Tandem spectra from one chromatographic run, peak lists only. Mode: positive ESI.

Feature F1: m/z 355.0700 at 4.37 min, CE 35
mz: [73.0465, 91.0570, 74.0460, 92.0566, 286.0095, 74.0498, 92.0603, 269.9783, 285.0092, 268.9774, 61.0102, 62.9895, 79.0206]
y: [100, 78, 17, 15, 14, 11, 9, 7, 6, 5, 4, 3, 3]

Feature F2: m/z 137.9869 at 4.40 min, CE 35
mz: [78.9494, 114.9704, 96.9599, 137.9864, 81.0695, 95.0852, 79.0540, 67.0541]
y: [100, 60, 24, 11, 8, 4, 3, 3]

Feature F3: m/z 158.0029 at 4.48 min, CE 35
mz: [97.0072, 78.9967, 125.0021, 106.9915, 116.9658, 70.9415, 80.9447, 54.9467, 111.9679, 115.9695, 60.9862, 79.9485, 43.0177, 70.0648]
y: [100, 43, 25, 21, 14, 13, 12, 10, 10, 9, 8, 6, 4, 4]

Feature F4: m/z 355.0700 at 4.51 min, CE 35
mz: [73.0465, 91.0570, 74.0461, 92.0565, 74.0498, 286.0089, 92.0604, 269.9779, 285.0090, 75.0257]
y: [100, 80, 17, 13, 11, 10, 9, 5, 5, 3]

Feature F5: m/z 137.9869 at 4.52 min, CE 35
mz: [78.9494, 114.9704, 96.9599, 137.9864, 81.0695, 95.0851, 67.0539]
y: [100, 62, 24, 11, 6, 4, 4]

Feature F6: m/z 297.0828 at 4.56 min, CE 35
mz: [73.0465, 91.0570, 281.0507, 266.9985, 283.0302, 225.0427, 265.0193, 213.9268, 62.9770]
y: [100, 68, 28, 27, 24, 14, 7, 7, 6]

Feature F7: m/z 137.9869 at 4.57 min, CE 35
mz: [114.9704, 78.9494, 96.9599, 137.9864, 81.0696, 95.0852]
y: [100, 93, 17, 14, 8, 5]

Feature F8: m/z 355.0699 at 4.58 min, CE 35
mz: [73.0465, 91.0570, 74.0461, 92.0566, 286.0096, 92.0603, 74.0499, 285.0088, 269.9774, 268.9769]
y: [100, 90, 16, 15, 15, 12, 12, 7, 7, 4]

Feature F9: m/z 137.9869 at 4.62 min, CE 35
mz: [78.9494, 114.9704, 96.9599, 137.9863, 81.0695, 95.0852]
y: [100, 61, 18, 12, 8, 4]

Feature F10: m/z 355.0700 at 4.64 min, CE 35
mz: [91.0570, 73.0465, 92.0566, 286.0093, 74.0461, 92.0603, 74.0499, 285.0091, 269.9777, 268.9779, 93.0364, 61.0103, 75.0258, 62.9896]
y: [100, 70, 18, 14, 13, 10, 7, 6, 5, 4, 4, 4, 3, 3]

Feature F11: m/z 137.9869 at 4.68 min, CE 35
mz: [114.9705, 78.9494, 96.9599, 137.9863, 81.0695, 95.0852, 110.0596]
y: [100, 97, 15, 13, 7, 4, 4]

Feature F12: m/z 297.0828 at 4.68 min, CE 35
mz: [73.0465, 91.0571, 266.9980, 283.0303, 281.0502, 225.0424, 196.9672, 75.0259, 77.0484]
y: [100, 53, 28, 27, 24, 18, 7, 6, 5]

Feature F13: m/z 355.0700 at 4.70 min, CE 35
mz: [73.0465, 91.0570, 74.0461, 286.0095, 74.0499, 92.0566, 92.0604, 285.0092, 269.9782, 268.9778]
y: [100, 86, 18, 13, 11, 11, 9, 9, 6, 4]

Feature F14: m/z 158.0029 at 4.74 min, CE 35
mz: [97.0072, 78.9967, 125.0021, 106.9915, 116.9657, 80.9447, 70.9415, 54.9467, 60.9861, 115.9695, 111.9678, 43.0177, 79.9485, 95.0850]
y: [100, 39, 25, 23, 13, 11, 10, 7, 7, 7, 7, 5, 4, 4]

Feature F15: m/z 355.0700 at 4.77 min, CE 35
mz: [73.0465, 91.0570, 286.0096, 74.0461, 92.0566, 74.0499, 92.0604, 269.9789, 285.0092, 61.0101, 75.0259]
y: [100, 87, 15, 15, 14, 13, 8, 6, 6, 6, 3]

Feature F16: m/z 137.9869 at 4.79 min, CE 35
mz: [78.9494, 114.9704, 96.9599, 137.9863, 81.0695, 95.0852, 67.0540]
y: [100, 48, 20, 9, 5, 3, 3]

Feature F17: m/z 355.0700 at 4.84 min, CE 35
mz: [73.0465, 91.0570, 74.0461, 286.0094, 92.0566, 92.0604, 74.0499, 285.0093, 269.9778, 268.9780, 75.0258, 61.0102]
y: [100, 80, 18, 16, 13, 9, 9, 8, 6, 4, 3, 3]

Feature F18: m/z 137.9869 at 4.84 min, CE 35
mz: [78.9494, 114.9705, 96.9600, 137.9864, 81.0695]
y: [100, 52, 21, 10, 5]

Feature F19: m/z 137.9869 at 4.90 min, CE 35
mz: [78.9494, 114.9704, 96.9600, 137.9864, 81.0695, 95.0852]
y: [100, 54, 17, 10, 7, 3]

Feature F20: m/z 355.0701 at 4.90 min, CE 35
mz: [73.0465, 91.0570, 74.0461, 286.0099, 92.0566, 74.0498, 269.9775, 92.0604, 285.0089, 268.9785, 75.0259, 61.0102]
y: [100, 81, 17, 12, 12, 10, 9, 7, 6, 5, 4, 4]

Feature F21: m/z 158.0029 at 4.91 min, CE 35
mz: [97.0073, 78.9967, 106.9916, 60.9862, 125.0022, 80.9448, 54.9466, 116.9659, 111.9679, 70.9415, 79.9486, 43.0177, 55.9342, 98.9554]
y: [100, 99, 56, 25, 20, 15, 12, 11, 10, 9, 6, 6, 5, 5]

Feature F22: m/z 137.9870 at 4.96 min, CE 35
mz: [114.9704, 78.9494, 96.9599, 137.9862, 81.0695, 95.0851]
y: [100, 95, 17, 14, 5, 3]

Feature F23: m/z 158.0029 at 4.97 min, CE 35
mz: [78.9967, 97.0072, 106.9915, 125.0021, 60.9862, 80.9447, 116.9657, 54.9466, 111.9679, 70.9415, 79.9484, 43.0177, 98.9551, 139.9818]
y: [100, 98, 50, 19, 19, 14, 11, 10, 9, 8, 5, 5, 5, 4]

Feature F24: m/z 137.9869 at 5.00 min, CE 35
mz: [114.9704, 78.9494, 96.9599, 137.9864, 81.0695, 95.0850]
y: [100, 93, 17, 12, 5, 4]

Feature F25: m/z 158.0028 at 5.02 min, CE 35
mz: [97.0072, 78.9967, 125.0021, 106.9915, 80.9447, 60.9862, 116.9658, 70.9415, 111.9679, 54.9466, 70.0648, 55.9341]
y: [100, 48, 32, 27, 10, 10, 10, 6, 5, 4, 4, 3]

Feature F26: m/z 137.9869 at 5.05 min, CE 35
mz: [114.9705, 78.9494, 96.9599, 137.9864, 81.0695, 55.9342]
y: [100, 93, 16, 15, 7, 3]

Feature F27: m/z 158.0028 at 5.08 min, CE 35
mz: [97.0072, 78.9967, 125.0021, 106.9916, 116.9657, 80.9447, 60.9862, 70.9415, 111.9678, 115.9697, 70.0649, 54.9466]
y: [100, 45, 31, 22, 11, 9, 9, 4, 4, 4, 3, 3]

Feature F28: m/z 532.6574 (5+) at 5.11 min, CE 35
mz: [604.8020, 604.5515, 605.0524, 217.0817, 587.0427, 245.0766, 532.6566, 586.7922, 605.3033, 587.2932, 110.0711, 181.0607, 587.5441, 662.3827]
y: [100, 72, 71, 46, 43, 36, 34, 33, 32, 32, 17, 14, 13, 11]

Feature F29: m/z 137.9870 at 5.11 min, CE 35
mz: [78.9494, 114.9704, 96.9599, 137.9864, 55.9342, 81.0696]
y: [100, 57, 23, 13, 4, 3]

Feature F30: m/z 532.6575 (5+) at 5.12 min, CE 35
mz: [604.8023, 604.5519, 605.0531, 217.0817, 587.0430, 532.6567, 245.0766, 586.7921, 605.3035, 587.2940, 110.0711, 691.3555, 587.5443, 181.0607]
y: [100, 67, 59, 49, 47, 43, 33, 31, 27, 24, 20, 14, 14, 12]

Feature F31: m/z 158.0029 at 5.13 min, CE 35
mz: [78.9967, 97.0072, 106.9915, 60.9862, 125.0021, 80.9447, 116.9658, 54.9466, 70.9415, 70.0647, 63.0020, 75.9351, 98.9553, 139.9816]
y: [100, 94, 51, 21, 21, 10, 9, 7, 5, 4, 4, 4, 3, 3]

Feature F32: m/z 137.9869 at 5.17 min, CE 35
mz: [114.9704, 78.9494, 137.9864, 96.9599, 55.9341, 81.0696]
y: [100, 95, 20, 14, 6, 4]

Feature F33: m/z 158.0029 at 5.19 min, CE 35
mz: [78.9967, 97.0072, 106.9916, 125.0021, 60.9862, 80.9447, 116.9658, 55.9341, 70.0648, 54.9467, 75.9351, 70.9416]
y: [100, 86, 47, 22, 17, 10, 8, 4, 4, 4, 3, 3]

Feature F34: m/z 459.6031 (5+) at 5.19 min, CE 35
mz: [592.9374, 110.0707, 593.2719, 456.0000, 456.2000, 459.6016, 616.6158, 593.6057, 573.9307, 456.4004, 175.0894, 501.9055, 447.1534, 217.0812]
y: [100, 86, 71, 58, 52, 51, 44, 43, 42, 41, 40, 39, 37, 37]

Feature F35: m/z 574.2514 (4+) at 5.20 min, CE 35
mz: [574.2512, 698.3069, 721.9860, 698.6408, 721.6525, 175.0894, 697.9739, 110.0707, 245.0762, 217.0813, 203.0844, 616.6160, 722.3210, 130.0679]
y: [100, 52, 51, 47, 39, 36, 35, 34, 26, 25, 21, 20, 19, 18]

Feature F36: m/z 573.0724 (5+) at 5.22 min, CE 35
mz: [573.0726, 666.0707, 665.8201, 683.5790, 683.8298, 665.5690, 782.3884, 175.0899, 683.3281, 782.7222, 782.0537, 806.4008, 217.0818, 806.0673]
y: [100, 31, 30, 22, 22, 20, 20, 19, 19, 18, 18, 15, 15, 15]

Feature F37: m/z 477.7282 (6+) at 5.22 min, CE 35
mz: [475.0604, 474.7264, 586.7929, 474.8933, 587.0433, 587.2940, 110.0708, 477.7277, 475.2272, 572.7880, 572.5373, 447.1540, 518.5185, 573.0388]
y: [100, 73, 70, 70, 68, 47, 46, 44, 37, 35, 35, 34, 32, 28]

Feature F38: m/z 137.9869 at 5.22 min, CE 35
mz: [78.9494, 114.9705, 96.9600, 137.9864, 55.9342, 81.0696]
y: [100, 64, 23, 14, 7, 4]

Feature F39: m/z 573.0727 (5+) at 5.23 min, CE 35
mz: [573.0713, 665.8188, 666.0697, 665.5677, 683.5780, 175.0894, 782.3870, 806.0665, 666.3201, 683.8284, 217.0813, 110.0708, 245.0762, 782.0527]
y: [100, 41, 32, 31, 26, 21, 21, 18, 17, 17, 16, 15, 14, 13]

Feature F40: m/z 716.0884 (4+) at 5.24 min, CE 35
mz: [716.0880, 149.6144, 149.6245, 149.6041, 782.0568, 782.3905, 887.4231, 149.5949, 178.2882, 887.0912, 806.0654, 149.5857, 149.6330, 809.9485]
y: [100, 38, 26, 26, 17, 17, 16, 14, 11, 10, 10, 10, 10, 10]

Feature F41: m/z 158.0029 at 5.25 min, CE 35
mz: [78.9967, 97.0072, 106.9916, 125.0021, 60.9862, 80.9447, 116.9657, 63.0019, 75.9351, 55.9342, 111.9680, 98.9551, 56.9645, 54.9466]
y: [100, 89, 51, 22, 20, 12, 9, 4, 4, 4, 4, 4, 3, 3]

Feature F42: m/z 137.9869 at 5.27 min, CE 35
mz: [114.9704, 78.9494, 96.9599, 137.9864, 55.9341, 81.0695]
y: [100, 85, 16, 15, 9, 4]

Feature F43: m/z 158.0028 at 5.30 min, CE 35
mz: [97.0072, 78.9967, 106.9915, 125.0021, 60.9862, 80.9447, 116.9657, 75.9351, 70.0648, 95.0853, 63.0019, 98.9551, 111.9682, 56.9646]
y: [100, 98, 62, 27, 21, 11, 7, 6, 5, 5, 3, 3, 3, 3]

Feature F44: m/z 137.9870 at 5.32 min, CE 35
mz: [114.9704, 78.9494, 96.9599, 137.9863, 55.9341, 95.0850, 81.0695]
y: [100, 94, 18, 16, 10, 3, 3]

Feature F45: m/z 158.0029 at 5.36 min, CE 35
mz: [78.9967, 97.0072, 106.9916, 125.0021, 60.9862, 80.9447, 116.9658, 75.9350, 70.0648, 63.0019, 98.9552, 93.9458, 56.9646, 55.9343]
y: [100, 97, 61, 24, 20, 10, 6, 6, 4, 4, 4, 3, 3, 3]

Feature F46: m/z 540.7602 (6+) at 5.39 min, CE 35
mz: [587.0421, 540.7592, 586.7916, 587.2931, 604.8014, 223.1072, 604.5506, 538.2593, 587.5433, 605.0523, 129.1017, 538.0917, 537.9240, 598.8912]
y: [100, 82, 81, 74, 47, 42, 33, 29, 28, 26, 26, 24, 24, 23]

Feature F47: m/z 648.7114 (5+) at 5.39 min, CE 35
mz: [648.7097, 149.6091, 129.1016, 149.6194, 782.3875, 110.0707, 223.1072, 149.5995, 149.6290, 809.9479, 806.0668, 782.0526, 667.6789, 763.3797]
y: [100, 14, 13, 12, 12, 11, 8, 8, 8, 7, 7, 6, 6, 6]

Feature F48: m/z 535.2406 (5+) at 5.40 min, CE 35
mz: [593.2714, 592.9371, 535.2399, 593.6054, 223.1073, 616.6155, 616.9497, 110.0708, 532.0386, 129.1016, 606.5247, 531.8383, 825.3425, 606.7756]
y: [100, 95, 53, 51, 43, 38, 36, 31, 30, 26, 24, 22, 21, 20]

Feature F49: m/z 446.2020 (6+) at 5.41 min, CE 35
mz: [592.9373, 223.1072, 110.0708, 446.2018, 593.2715, 443.3654, 443.5336, 573.9292, 574.2641, 136.0751, 593.6063, 440.7009, 443.1978, 462.9653]
y: [100, 96, 79, 79, 66, 61, 52, 47, 47, 44, 43, 38, 36, 34]

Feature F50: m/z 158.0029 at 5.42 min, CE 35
mz: [78.9967, 97.0072, 106.9915, 125.0021, 60.9862, 80.9447, 75.9351, 116.9657, 70.0648, 56.9645, 98.9552]
y: [100, 89, 47, 25, 20, 8, 6, 6, 5, 5, 3]

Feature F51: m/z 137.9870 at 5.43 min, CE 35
mz: [78.9494, 114.9704, 96.9599, 55.9341, 137.9864, 81.0695]
y: [100, 70, 22, 12, 12, 4]

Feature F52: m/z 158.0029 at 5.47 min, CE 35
mz: [97.0072, 78.9967, 125.0021, 106.9915, 70.0648, 60.9862, 116.9658, 80.9447, 75.9351]
y: [100, 43, 27, 22, 14, 8, 6, 5, 4]

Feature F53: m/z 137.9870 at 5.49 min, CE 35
mz: [78.9494, 114.9704, 96.9599, 55.9342, 137.9865, 81.0696]
y: [100, 55, 21, 12, 8, 6]

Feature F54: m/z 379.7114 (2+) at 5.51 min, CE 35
mz: [86.0961, 157.1331, 185.1281, 574.2929, 445.2508, 175.1186, 72.0805, 379.7105, 102.0546, 645.3300, 84.0441, 388.2296, 575.2958, 158.0919]
y: [100, 42, 30, 22, 22, 14, 14, 10, 7, 6, 6, 6, 6, 5]

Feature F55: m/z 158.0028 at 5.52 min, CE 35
mz: [97.0072, 70.0648, 78.9967, 125.0021, 106.9915, 60.9862, 116.9657, 80.9447, 43.0177, 75.9351, 112.0754, 56.9645, 116.0703]
y: [100, 51, 43, 28, 27, 9, 7, 5, 5, 5, 4, 4, 3]

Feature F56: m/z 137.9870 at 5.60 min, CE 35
mz: [78.9494, 114.9705, 96.9599, 55.9341, 137.9863, 81.0696, 95.0852]
y: [100, 58, 21, 15, 13, 4, 3]

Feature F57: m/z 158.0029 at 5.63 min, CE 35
mz: [78.9967, 97.0072, 106.9915, 125.0021, 60.9862, 80.9447, 75.9351, 70.0648, 116.9660, 93.9455, 63.0019, 55.9342, 56.9645]
y: [100, 87, 55, 23, 22, 10, 7, 7, 6, 4, 3, 3, 3]

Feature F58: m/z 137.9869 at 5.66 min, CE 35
mz: [78.9494, 114.9705, 96.9599, 55.9341, 137.9863, 81.0695, 95.0853]
y: [100, 59, 25, 17, 13, 4, 3]

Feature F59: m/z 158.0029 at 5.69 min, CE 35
mz: [78.9967, 97.0072, 106.9915, 60.9862, 125.0021, 80.9447, 75.9351, 55.9342, 70.0648, 56.9646, 116.9660, 63.0019, 43.0177]
y: [100, 96, 54, 24, 24, 9, 8, 5, 5, 4, 4, 4, 3]

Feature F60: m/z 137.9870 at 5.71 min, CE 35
mz: [114.9705, 78.9494, 55.9341, 96.9599, 137.9863, 110.0598, 81.0697]
y: [100, 84, 19, 18, 15, 4, 3]

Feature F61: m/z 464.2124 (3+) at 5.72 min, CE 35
mz: [120.0803, 129.1017, 149.6164, 631.2778, 613.2754, 149.6062, 484.2374, 149.6263, 443.1980, 216.1338, 380.6771, 632.2800, 149.5964, 595.2670]
y: [100, 52, 43, 40, 39, 36, 28, 28, 24, 23, 18, 18, 17, 16]

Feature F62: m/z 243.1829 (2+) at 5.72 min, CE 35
mz: [102.0912, 243.1828, 123.1167, 302.1961, 81.0697, 62.0599, 84.0806, 128.1068, 103.0945]
y: [100, 55, 29, 17, 14, 10, 7, 4, 4]

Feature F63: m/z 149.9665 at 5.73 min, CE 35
mz: [78.9967, 42.0336, 122.0190, 99.0030, 45.0333, 80.9925, 65.0383, 66.0416, 60.9863, 88.0389, 95.0488, 132.0034, 72.9368, 90.9033]
y: [100, 90, 83, 79, 70, 58, 57, 46, 45, 42, 38, 38, 37, 35]

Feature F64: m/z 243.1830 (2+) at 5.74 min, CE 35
mz: [102.0911, 243.1827, 123.1166, 302.1959, 81.0697, 62.0599, 84.0806, 103.0945, 178.2877, 128.1067, 303.1989]
y: [100, 54, 28, 19, 14, 9, 7, 5, 4, 3, 3]

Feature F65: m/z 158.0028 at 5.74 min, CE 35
mz: [78.9967, 97.0072, 106.9916, 125.0021, 60.9862, 130.0646, 75.9351, 80.9447, 43.0177, 63.0018, 93.9457, 116.9659, 70.0649, 56.9646]
y: [100, 82, 47, 25, 22, 14, 9, 6, 4, 4, 4, 4, 4, 3]

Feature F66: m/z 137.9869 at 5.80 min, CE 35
mz: [78.9494, 114.9705, 55.9342, 96.9600, 137.9865, 81.0696, 65.0384, 95.0850]
y: [100, 74, 25, 24, 17, 10, 4, 3]

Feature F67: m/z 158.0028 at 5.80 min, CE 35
mz: [78.9967, 97.0073, 106.9916, 60.9862, 125.0021, 130.0647, 75.9351, 80.9447, 116.9661, 56.9648, 95.0854, 70.0648, 46.0286]
y: [100, 99, 44, 30, 22, 12, 10, 7, 5, 4, 4, 3, 3]

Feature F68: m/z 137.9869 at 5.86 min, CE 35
mz: [78.9494, 114.9705, 55.9341, 96.9600, 137.9863, 81.0695, 95.0853, 65.0383]
y: [100, 75, 21, 21, 14, 6, 3, 3]

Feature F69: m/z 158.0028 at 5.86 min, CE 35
mz: [78.9967, 97.0072, 106.9915, 125.0021, 60.9862, 75.9351, 80.9447, 70.0648, 63.0019, 95.0851, 116.9655, 116.9615, 41.0384, 98.9552]
y: [100, 87, 53, 25, 22, 8, 8, 5, 5, 4, 4, 3, 3, 3]

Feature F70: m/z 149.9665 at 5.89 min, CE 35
mz: [99.0028, 78.9967, 122.0189, 42.0337, 67.9346, 45.0333, 66.0417, 97.0075, 60.9863, 91.0539, 132.0032, 108.0805, 65.0382, 80.9923]
y: [100, 97, 90, 84, 73, 61, 61, 60, 51, 41, 39, 36, 35, 33]

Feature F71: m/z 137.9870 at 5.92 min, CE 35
mz: [78.9494, 114.9705, 55.9341, 96.9600, 137.9864, 81.0696, 67.0540, 110.0594]
y: [100, 72, 28, 24, 13, 5, 4, 3]

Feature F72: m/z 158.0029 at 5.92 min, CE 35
mz: [78.9967, 97.0072, 106.9915, 60.9862, 125.0021, 75.9351, 80.9446, 70.0648, 116.9657, 95.0852, 63.0018, 56.9645, 93.9458, 43.0177]
y: [100, 86, 51, 23, 21, 8, 8, 5, 5, 4, 4, 4, 3, 3]

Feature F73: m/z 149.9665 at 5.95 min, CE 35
mz: [42.0336, 122.0185, 99.0029, 78.9968, 45.0333, 108.0804, 66.0416, 65.0383, 132.0802, 88.0389, 127.9760]
y: [100, 90, 89, 69, 67, 64, 51, 50, 48, 38, 36]

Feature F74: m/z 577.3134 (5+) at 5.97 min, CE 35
mz: [680.7131, 680.3786, 681.0470, 182.0806, 535.0499, 815.4611, 136.0751, 815.7960, 534.7982, 671.3816, 671.0468, 510.7872, 815.1274, 239.1021]
y: [100, 86, 60, 36, 32, 30, 27, 24, 24, 21, 21, 20, 19, 19]

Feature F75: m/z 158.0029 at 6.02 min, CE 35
mz: [97.0072, 78.9967, 106.9915, 125.0020, 60.9862, 80.9447, 116.9658, 112.1116, 95.0851, 75.9350, 56.9645]
y: [100, 44, 28, 26, 8, 6, 5, 5, 5, 4, 3]

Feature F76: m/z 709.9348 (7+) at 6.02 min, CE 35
mz: [709.9346, 129.1017, 810.5823, 655.9475, 810.7493, 810.9167, 831.4059, 106.0494, 830.9040, 811.0833, 707.5049, 661.7468, 707.7911, 661.5462]
y: [100, 19, 10, 10, 10, 9, 9, 9, 8, 8, 8, 8, 7, 7]

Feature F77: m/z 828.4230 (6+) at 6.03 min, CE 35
mz: [828.4243, 129.1018, 226.1185, 830.9052, 240.1341, 825.4233, 774.1486, 773.8980, 831.4069, 149.6084, 213.0866, 993.5037, 149.6187, 826.4323]
y: [100, 21, 5, 5, 4, 4, 4, 3, 3, 3, 3, 3, 3, 3]

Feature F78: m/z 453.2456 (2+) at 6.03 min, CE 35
mz: [120.0806, 233.1647, 645.3301, 86.0962, 261.1594, 445.2513, 453.2452, 646.3330, 574.2933, 175.1188, 234.1680, 121.0839, 158.0921, 332.1965]
y: [100, 58, 38, 32, 29, 21, 17, 12, 12, 10, 8, 7, 5, 5]

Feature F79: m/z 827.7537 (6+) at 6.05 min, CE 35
mz: [129.1017, 149.6112, 149.6215, 149.6012, 149.6312, 825.4193, 827.7537, 226.1181, 178.2880, 149.6398, 244.1285, 977.5175, 149.5923, 831.4028]
y: [100, 55, 44, 35, 31, 27, 27, 21, 17, 15, 15, 14, 14, 14]

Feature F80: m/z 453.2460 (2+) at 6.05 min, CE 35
mz: [120.0806, 233.1647, 646.3331, 86.0962, 234.1680, 121.0839, 261.1594, 645.3303, 445.2511, 262.1628, 446.2540, 175.1188, 575.2960, 647.3358]
y: [100, 52, 36, 36, 28, 26, 24, 16, 16, 14, 14, 11, 10, 10]

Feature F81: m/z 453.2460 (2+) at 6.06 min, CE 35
mz: [120.0804, 233.1644, 86.0961, 121.0837, 647.3356, 234.1677, 178.2909, 646.3336, 261.1586, 262.1629, 446.2550, 175.1186, 445.2507, 447.2561]
y: [100, 53, 43, 40, 35, 32, 30, 22, 19, 18, 16, 15, 14, 13]

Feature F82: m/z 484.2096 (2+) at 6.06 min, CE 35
mz: [475.2032, 475.7042, 120.0803, 466.1981, 178.2900, 466.6985, 233.1646, 185.1029, 484.2079, 86.0960, 474.7057, 239.1494, 261.1588, 121.0837]
y: [100, 77, 53, 24, 21, 16, 12, 11, 10, 9, 8, 5, 5, 5]

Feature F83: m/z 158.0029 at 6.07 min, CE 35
mz: [78.9967, 97.0073, 106.9916, 125.0022, 60.9862, 80.9447, 75.9351, 56.9646, 70.0649, 95.0852, 116.9657, 55.0539, 112.1118]
y: [100, 96, 57, 21, 19, 8, 7, 5, 5, 5, 4, 4, 4]

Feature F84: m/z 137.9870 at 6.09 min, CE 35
mz: [114.9706, 78.9494, 55.9342, 137.9865, 96.9600, 81.0695, 110.0599, 95.0854, 61.9468]
y: [100, 66, 32, 16, 14, 7, 4, 3, 3]

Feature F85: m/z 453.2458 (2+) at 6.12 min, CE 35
mz: [120.0804, 233.1648, 645.3318, 86.0961, 261.1594, 445.2519, 453.2457, 574.2948, 646.3346, 175.1187, 234.1679, 121.0837, 446.2548, 129.1018]
y: [100, 59, 45, 34, 29, 24, 23, 14, 12, 9, 7, 7, 5, 5]

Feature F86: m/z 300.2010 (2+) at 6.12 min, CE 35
mz: [283.1748, 89.0594, 133.0855, 177.1117, 193.1381, 300.1991, 250.1539, 143.0937, 195.1224, 178.2893, 123.1163, 239.1483]
y: [100, 94, 50, 15, 7, 6, 4, 4, 4, 4, 3, 3]

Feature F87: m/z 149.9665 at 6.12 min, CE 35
mz: [108.0804, 122.0189, 78.9969, 91.0539, 79.0540, 97.0071, 99.0029, 107.0726, 66.0417, 67.9348, 45.0334, 42.0338, 95.0488, 105.0332]
y: [100, 93, 83, 77, 67, 64, 60, 56, 56, 56, 53, 49, 46, 44]

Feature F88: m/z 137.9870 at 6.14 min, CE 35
mz: [114.9705, 78.9494, 55.9341, 96.9599, 137.9863, 81.0695, 95.0851, 110.0595, 65.0383]
y: [100, 64, 36, 16, 13, 6, 5, 4, 3]

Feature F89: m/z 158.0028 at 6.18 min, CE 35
mz: [78.9967, 97.0072, 106.9915, 125.0021, 60.9862, 75.9350, 95.0852, 80.9447, 63.0018, 56.9645, 70.0648, 116.9661, 55.9342, 43.0177]
y: [100, 93, 47, 22, 21, 11, 7, 5, 4, 4, 4, 4, 3, 3]

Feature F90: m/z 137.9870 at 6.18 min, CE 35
mz: [114.9705, 78.9494, 55.9341, 137.9864, 96.9599, 81.0695, 110.0596, 67.0540, 95.0854, 65.0384, 121.0880]
y: [100, 76, 39, 19, 15, 6, 4, 4, 4, 4, 3]

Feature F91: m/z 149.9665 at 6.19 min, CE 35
mz: [91.0538, 99.0028, 42.0336, 108.0804, 107.0726, 122.0189, 45.0334, 78.9967, 132.0804, 67.9346, 79.0539, 105.0331, 80.9925, 97.0073]
y: [100, 88, 86, 78, 78, 75, 62, 59, 57, 50, 48, 44, 41, 36]

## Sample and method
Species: Homo sapiens
Acquired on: Thermo Orbitrap Fusion Lumos Tribrid
Treatment: CD19 CAR T cell therapy
Clinical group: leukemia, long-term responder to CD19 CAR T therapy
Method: reversed-phase positive
Time: day 28 after CAR T infusion
Material: bone marrow serum
This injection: sample source: Bone marrow serum
Title: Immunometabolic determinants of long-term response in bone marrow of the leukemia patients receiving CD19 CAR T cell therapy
